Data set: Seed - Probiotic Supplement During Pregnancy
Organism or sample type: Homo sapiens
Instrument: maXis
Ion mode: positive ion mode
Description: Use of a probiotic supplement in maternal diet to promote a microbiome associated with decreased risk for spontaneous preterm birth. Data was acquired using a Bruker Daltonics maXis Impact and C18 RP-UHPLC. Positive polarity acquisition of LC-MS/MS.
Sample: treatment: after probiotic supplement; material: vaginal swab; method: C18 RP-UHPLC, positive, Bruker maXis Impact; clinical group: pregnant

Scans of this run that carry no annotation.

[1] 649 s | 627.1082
- dominant (above 30% of base peak): 624.035
- intermediate (5-30%): 625.040 623.030 560.021 542.011 232.110 174.069
- minor (below 5%): 625.401 625.306 622.026 621.410 540.008 505.337 479.993 476.992 415.971 389.248 355.069 331.205 261.134 249.062 233.110 223.059 203.091 191.022 175.068 157.116 155.079 117.090

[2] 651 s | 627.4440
- dominant (above 30% of base peak): 624.034
- intermediate (5-30%): 625.040 542.011 232.111 174.070 117.089
- minor (below 5%): 623.897 622.422 621.432 608.616 563.383 560.027 541.008 480.019 477.989 447.295 429.285 355.065 281.052 233.108 223.061 175.126 175.068 155.075

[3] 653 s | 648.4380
- dominant (above 30% of base peak): 648.442
- intermediate (5-30%): 338.106 337.107 331.159 115.962

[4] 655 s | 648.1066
- dominant (above 30% of base peak): 648.104
- minor (below 5%): 337.103 117.956

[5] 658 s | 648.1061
- dominant (above 30% of base peak): 648.106
- minor (below 5%): 563.386 506.338 389.251 337.107 175.067 115.960

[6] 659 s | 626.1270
- dominant (above 30% of base peak): 623.032
- intermediate (5-30%): 624.033 622.027 541.011
- minor (below 5%): 559.019 540.005 478.996 476.994 393.969

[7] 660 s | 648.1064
- dominant (above 30% of base peak): 648.107
- minor (below 5%): 467.806 467.309 409.264 389.252 337.102 307.101 249.069

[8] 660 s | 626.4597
- dominant (above 30% of base peak): 624.034 623.032
- intermediate (5-30%): 541.011
- minor (below 5%): 622.030 559.018 542.008 540.004 478.989 477.990 456.988 414.975

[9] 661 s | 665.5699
- dominant (above 30% of base peak): 665.571
- intermediate (5-30%): 663.451 648.422 648.106 262.249 117.956
- minor (below 5%): 648.765 261.129 250.252

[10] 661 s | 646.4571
- dominant (above 30% of base peak): 643.125 621.430 563.391 505.333 496.335 467.814 467.308 447.287 389.258 342.224 337.104 331.204 313.198 311.293 307.102 215.145 175.130 115.962

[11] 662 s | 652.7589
- dominant (above 30% of base peak): 649.778 649.446 649.110
- intermediate (5-30%): 652.767 650.450 650.107 648.776 648.446 621.412 539.281 505.331 338.104 337.105 249.061 249.044 191.018 117.957
- minor (below 5%): 563.368 481.237 365.138 289.092 261.127 175.132 174.075 115.965 108.083

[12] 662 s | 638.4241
- dominant (above 30% of base peak): 554.371 525.352 505.337 496.330 467.808 467.306 447.291 438.789 438.285 409.770 409.267 389.251 380.746 380.244 117.089
- intermediate (5-30%): 638.423 612.410 603.414 563.373 545.365 525.850 496.835 495.319 468.312 466.299 448.300 437.284 390.256 371.238 351.221 342.219 331.208 313.199 233.169 175.131 157.100

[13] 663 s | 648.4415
- dominant (above 30% of base peak): 648.441
- minor (below 5%): 389.248 337.100

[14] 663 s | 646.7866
- dominant (above 30% of base peak): 644.598 643.915 621.409 597.330 583.894 563.375 554.372 539.278 505.330 496.322 495.325 447.297 409.273 389.252 307.094 273.179 191.020 174.069 157.115 99.079

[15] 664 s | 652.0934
- dominant (above 30% of base peak): 649.110 648.776 648.441
- intermediate (5-30%): 649.780 649.445 648.103

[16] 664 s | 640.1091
- dominant (above 30% of base peak): 563.377 554.370 525.350 505.334 496.827 496.330 467.307 447.293 438.788 438.285 409.768 409.265 389.249 380.745 380.244 371.238 351.225 313.197 175.132 117.088
- intermediate (5-30%): 621.421 603.409 583.396 545.367 525.856 495.321 467.810 448.298 437.277 429.280 390.254 342.218 331.206 233.171 186.121 157.100

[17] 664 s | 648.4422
- dominant (above 30% of base peak): 648.441
- minor (below 5%): 621.420 563.374

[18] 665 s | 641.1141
- dominant (above 30% of base peak): 525.347 505.336 496.829 496.328 467.812 467.305 447.292 438.789 438.286 409.763 409.265 389.249 380.244 351.224 331.204 313.196 175.130 117.089
- intermediate (5-30%): 638.427 638.093 622.424 621.418 583.391 563.378 554.874 554.371 525.852 524.342 495.319 468.312 448.293 380.745 371.236 322.206 233.172 157.101

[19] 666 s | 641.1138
- dominant (above 30% of base peak): 525.352 505.336 496.330 467.307 447.292 438.790 438.285 409.264 389.249 380.245 351.223 117.089
- intermediate (5-30%): 621.421 603.407 574.386 563.378 554.367 545.364 525.851 496.834 467.804 448.297 429.278 409.767 400.261 390.254 380.749 371.235 351.724 342.217 331.209 322.201 313.197 233.172 186.122 175.133

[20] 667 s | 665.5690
- dominant (above 30% of base peak): 665.571
- intermediate (5-30%): 663.468 649.104 648.772 648.445 648.108 117.958
- minor (below 5%): 455.261 311.292 174.069 115.956

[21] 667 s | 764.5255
- dominant (above 30% of base peak): 764.863 764.525 764.192
- minor (below 5%): 764.696

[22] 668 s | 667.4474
- dominant (above 30% of base peak): 667.451 665.571
- intermediate (5-30%): 665.479 648.778 648.444 648.108 119.954
- minor (below 5%): 649.443 649.114

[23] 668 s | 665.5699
- dominant (above 30% of base peak): 665.570
- intermediate (5-30%): 663.461 649.115 648.778 648.437 648.111
- minor (below 5%): 445.272 368.697

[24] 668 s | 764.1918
- dominant (above 30% of base peak): 764.191
- intermediate (5-30%): 761.607 649.113 115.963

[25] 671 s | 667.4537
- dominant (above 30% of base peak): 667.453
- intermediate (5-30%): 665.573 648.109
- minor (below 5%): 665.511 664.466 649.100 648.770 648.449 365.133 117.957

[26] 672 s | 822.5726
- dominant (above 30% of base peak): 822.569
- intermediate (5-30%): 764.532
- minor (below 5%): 764.869 445.276

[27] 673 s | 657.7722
- dominant (above 30% of base peak): 657.777
- intermediate (5-30%): 642.434 621.405 554.363 553.358 525.354 505.334 496.325 495.833 467.304 466.787 466.304 447.297 445.273 438.285 437.784 437.282 409.267 408.258 389.253 380.747 380.246 233.170 186.121 117.959 117.088

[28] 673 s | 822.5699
- dominant (above 30% of base peak): 822.569
- minor (below 5%): 765.536 764.854 764.526 667.791 496.332

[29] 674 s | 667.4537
- dominant (above 30% of base peak): 667.455
- intermediate (5-30%): 665.573
- minor (below 5%): 648.443 648.111 505.338 115.962

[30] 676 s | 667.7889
- dominant (above 30% of base peak): 667.788
- minor (below 5%): 665.571

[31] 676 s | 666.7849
- dominant (above 30% of base peak): 666.782
- minor (below 5%): 663.456 661.447 621.420 498.969 496.341 447.298

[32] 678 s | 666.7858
- dominant (above 30% of base peak): 666.782
- minor (below 5%): 664.478 663.973 663.477 662.848 662.514 648.451 648.109 621.425 604.907 467.310 438.287 409.271 380.248 262.257 226.947 117.091

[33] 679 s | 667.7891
- dominant (above 30% of base peak): 667.789
- minor (below 5%): 665.570

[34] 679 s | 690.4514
- dominant (above 30% of base peak): 668.121 667.789 667.452
- intermediate (5-30%): 668.790 668.457
- minor (below 5%): 669.131 330.843

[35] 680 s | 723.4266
- dominant (above 30% of base peak): 668.120 667.791 667.453
- intermediate (5-30%): 721.629 685.439 668.789 668.454 666.795 226.949 218.917

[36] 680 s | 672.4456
- dominant (above 30% of base peak): 672.445 669.458 669.124 668.790 668.459
- intermediate (5-30%): 669.789 668.124

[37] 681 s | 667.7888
- dominant (above 30% of base peak): 667.789
- minor (below 5%): 665.573

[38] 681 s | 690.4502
- dominant (above 30% of base peak): 668.123 667.789 667.456
- intermediate (5-30%): 687.471 669.125 668.793 668.456
- minor (below 5%): 686.787 667.965 667.368 667.112

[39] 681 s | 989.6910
- dominant (above 30% of base peak): 989.688
- minor (below 5%): 667.792 667.452

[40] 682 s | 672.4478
- dominant (above 30% of base peak): 669.464 669.127 668.790
- intermediate (5-30%): 672.454 669.798 668.457 668.119 667.798 563.374
